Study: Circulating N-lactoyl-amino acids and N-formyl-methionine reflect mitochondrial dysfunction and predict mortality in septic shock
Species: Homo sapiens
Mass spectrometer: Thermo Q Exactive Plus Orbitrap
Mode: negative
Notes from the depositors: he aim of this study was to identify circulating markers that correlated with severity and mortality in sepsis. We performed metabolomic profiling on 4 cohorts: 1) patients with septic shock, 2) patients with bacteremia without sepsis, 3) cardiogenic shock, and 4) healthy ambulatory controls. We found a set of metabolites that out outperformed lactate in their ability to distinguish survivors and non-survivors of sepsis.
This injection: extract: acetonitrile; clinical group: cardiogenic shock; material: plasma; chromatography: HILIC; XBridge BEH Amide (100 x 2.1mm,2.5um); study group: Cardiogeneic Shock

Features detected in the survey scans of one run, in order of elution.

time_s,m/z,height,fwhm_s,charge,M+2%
884,189.041,1.2e4,9,-,-
885,234.983,2.2e4,51,-,-
885,173.962,2.2e4,27,-,-
885,146.046,1.9e4,48,-,-
885,290.906,1.2e4,10,-,-
886,289.909,1.9e4,70,-,-
886,195.910,1.4e4,10,-,-
887,442.938,1.7e4,26,-,-
887,101.981,1.6e4,22,-,-
887,372.866,1.6e4,13,-,-
889,500.904,2.2e4,52,-,-
889,330.902,2.1e4,33,-,-
889,147.012,1.5e4,9,-,-
889,180.038,1.3e4,18,-,-
889,234.929,1.3e4,12,-,-
890,192.088,1.9e4,6,-,-
890,359.938,1.9e4,10,-,-
890,214.071,1.6e4,10,-,-
890,128.010,1.5e4,22,-,-
890,124.004,1.5e4,35,-,-
890,156.952,1.5e4,30,-,-
890,382.905,1.3e4,8,-,-
890,185.082,1.3e4,27,-,-
891,309.101,1.9e4,33,-,-
891,254.883,1.8e4,35,-,-
891,237.092,1.8e4,74,-,-
891,169.087,1.8e4,103,-,-
891,291.084,1.7e4,17,-,-
891,124.991,1.6e4,38,-,-
891,163.025,1.5e4,52,-,-
893,194.915,2.2e4,6,-,-
893,258.958,1.9e4,14,-,-
893,314.983,1.3e4,13,-,-
894,215.002,2.2e4,54,-,-
894,395.869,2.1e4,27,-,-
894,267.054,1.9e4,18,-,-
894,131.010,1.5e4,20,-,-
895,170.046,2.0e4,98,-,-
895,173.046,1.9e4,46,-,-
895,438.913,1.7e4,8,-,-
895,127.077,1.7e4,85,-,-
895,162.056,1.3e4,9,-,-
897,456.858,1.4e4,10,-,-
897,273.891,1.4e4,9,-,-
898,210.939,2.0e4,26,-,-
898,125.024,1.7e4,18,-,-
898,295.130,1.6e4,35,-,-
898,227.998,1.5e4,14,-,-
899,172.885,1.8e4,14,-,-
899,114.056,1.5e4,38,-,-
899,144.992,1.5e4,13,-,-
899,187.098,1.4e4,51,-,-
900,242.873,2.2e4,51,-,-
900,185.046,2.1e4,91,-,-
900,318.848,1.7e4,21,-,-
900,422.928,1.5e4,14,-,-
900,251.981,1.5e4,14,-,-
902,162.893,2.0e4,21,-,-
902,180.042,1.7e4,73,-,-
902,358.935,1.6e4,26,-,-
902,247.990,1.6e4,14,-,-
902,106.059,1.4e4,13,-,-
902,144.030,1.3e4,9,-,-
902,136.015,1.3e4,9,-,-
902,111.045,1.2e4,24,-,-
903,215.104,2.1e4,52,-,-
903,270.943,1.6e4,14,-,-
904,198.966,1.9e4,42,-,-
904,132.982,1.8e4,24,-,-
904,439.875,1.8e4,35,-,-
904,189.041,1.3e4,10,-,-
904,157.016,1.3e4,17,-,-
904,203.056,1.3e4,8,-,-
906,138.999,1.4e4,13,-,-
907,87.028,1.6e4,21,-,-
907,118.942,1.5e4,20,-,-
908,201.020,2.0e4,50,-,-
908,456.858,1.7e4,18,-,-
910,362.907,2.1e4,28,-,-
910,199.954,1.5e4,28,-,-
910,359.938,1.2e4,14,-,-
911,404.942,2.2e4,31,-,-
911,239.104,2.0e4,38,-,-
912,178.963,1.1e4,16,-,-
914,182.964,1.7e4,22,-,-
914,265.038,1.6e4,30,-,-
915,188.998,1.7e4,39,-,-
915,95.012,1.5e4,16,-,-
915,125.024,1.5e4,11,-,-
916,137.941,2.2e4,30,-,-
916,287.995,2.2e4,7,-,-
916,96.029,2.0e4,40,-,-
916,168.989,2.0e4,50,-,-
916,207.012,1.8e4,15,-,-
916,314.906,1.4e4,15,-,-
916,218.977,1.4e4,15,-,-
916,184.938,1.4e4,15,-,-
916,236.106,1.1e4,12,-,-
918,156.067,2.2e4,85,-,-
918,171.832,2.0e4,12,-,-
